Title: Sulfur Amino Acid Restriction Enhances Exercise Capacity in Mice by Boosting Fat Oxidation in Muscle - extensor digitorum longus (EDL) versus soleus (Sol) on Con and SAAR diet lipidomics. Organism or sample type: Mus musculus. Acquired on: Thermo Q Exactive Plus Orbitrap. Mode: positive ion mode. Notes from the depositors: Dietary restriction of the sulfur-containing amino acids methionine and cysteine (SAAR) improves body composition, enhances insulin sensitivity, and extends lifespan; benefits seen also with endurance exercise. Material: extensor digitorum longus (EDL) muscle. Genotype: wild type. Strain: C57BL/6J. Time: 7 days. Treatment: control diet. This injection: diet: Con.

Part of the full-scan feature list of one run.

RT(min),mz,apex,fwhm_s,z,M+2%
11.60,581.146,2.4e5,10,-,-
11.63,374.326,2.4e5,10,-,-
11.65,582.545,3.4e5,23,1,-
11.65,360.168,2.8e5,9,-,-
11.65,437.291,2.4e5,9,-,-
11.68,808.548,4.1e5,11,1,22
11.68,320.175,3.2e5,10,-,-
11.70,814.559,7.5e5,10,1,9
11.70,464.431,3.9e5,11,-,-
11.72,818.590,5.0e5,21,1,-
11.72,519.513,3.2e5,9,1,-
11.75,575.305,5.0e5,10,1,35
11.75,662.410,2.5e5,10,1,-
11.75,386.341,2.2e5,14,-,-
11.75,880.510,2.1e5,16,1,-
11.75,648.394,2.0e5,9,1,29
11.77,345.315,3.6e5,90,-,-
11.80,385.346,3.4e5,10,-,-
11.80,774.564,2.7e5,32,1,-
11.80,381.315,2.4e5,11,-,-
11.82,542.478,3.6e5,14,-,-
11.84,838.559,1.5e6,13,1,-
11.84,874.567,4.3e5,13,1,-
11.84,453.430,2.3e5,13,-,-
11.87,390.278,1.7e6,11,-,-
11.87,479.244,7.6e5,14,-,-
11.87,463.368,4.7e5,11,-,-
11.87,477.384,4.4e5,10,-,-
11.87,489.384,2.5e5,11,-,-
11.87,303.304,2.5e5,14,-,-
11.87,419.388,2.4e5,20,-,-
11.87,790.559,2.3e5,10,1,-
11.87,494.566,2.1e5,10,1,-
11.89,437.446,9.0e5,11,1,-
11.89,383.399,6.7e5,10,1,-
11.89,374.341,5.9e5,10,1,-
11.89,379.320,4.3e5,10,1,-
11.89,552.535,3.0e5,36,-,-
11.89,750.600,2.6e5,18,1,-
11.89,672.402,2.3e5,11,-,-
11.91,473.318,3.1e5,10,1,-
11.91,738.527,2.0e5,7,-,-
11.94,614.598,2.6e5,10,-,-
11.94,900.561,2.6e5,8,-,-
11.96,802.736,9.5e5,10,-,-
11.96,882.528,6.8e5,14,1,22
11.96,489.313,3.3e5,7,1,-
11.96,484.378,2.3e5,11,-,-
11.98,642.629,8.7e5,8,1,-
11.98,444.368,6.6e5,11,-,-
11.98,531.281,6.4e5,11,1,-
11.98,381.372,4.5e5,38,1,-
11.98,252.021,4.3e5,10,-,-
11.98,367.357,4.3e5,52,1,-
11.98,630.385,3.3e5,6,-,-
11.98,905.515,2.6e5,13,-,-
11.98,469.119,2.5e5,10,-,-
11.98,658.292,2.5e5,8,-,-
11.98,564.535,2.2e5,11,-,-
11.98,404.315,2.2e5,8,-,-
11.98,750.506,2.0e5,15,-,-
11.98,471.116,1.9e5,7,-,-
11.98,480.247,1.9e5,11,-,-
11.98,423.346,1.9e5,11,-,-
12.01,553.263,1.3e6,10,1,-
12.01,866.590,1.1e6,18,1,17
12.01,950.635,9.0e5,10,1,-
12.01,449.323,8.7e5,10,1,-
12.01,517.459,3.7e5,11,-,-
12.01,548.307,2.8e5,11,-,-
12.01,332.157,2.5e5,10,-,-
12.01,491.101,2.1e5,6,-,-
12.03,303.232,2.2e5,10,-,-
12.05,955.590,4.1e5,10,1,-
12.05,465.319,2.8e5,7,-,-
12.05,796.546,2.3e5,8,-,-
12.05,506.361,2.3e5,6,-,-
12.08,704.634,1.8e6,11,1,-
12.08,702.507,1.6e6,11,1,10
12.08,423.214,1.4e6,13,1,-
12.08,969.570,1.4e6,10,1,19
12.08,418.258,1.4e6,15,1,-
12.08,724.488,1.3e6,8,1,-
12.08,850.251,1.3e6,7,1,59
12.08,478.316,1.3e6,15,1,-
12.08,499.093,1.1e6,7,1,63
12.08,483.271,9.7e5,13,1,-
12.08,329.242,8.4e5,13,1,-
12.08,707.605,8.2e5,10,1,-
12.08,393.297,8.2e5,14,1,29
12.08,363.156,7.6e5,11,1,-
12.08,421.328,7.4e5,8,-,-
12.08,466.259,7.3e5,15,1,-
12.08,357.315,7.2e5,90,-,-
12.08,966.621,6.9e5,11,-,-
12.08,463.354,6.7e5,11,1,-
12.08,842.590,6.5e5,8,1,-
12.08,359.330,6.1e5,56,-,-
12.08,376.297,6.1e5,11,-,-
12.08,726.507,6.0e5,11,1,-
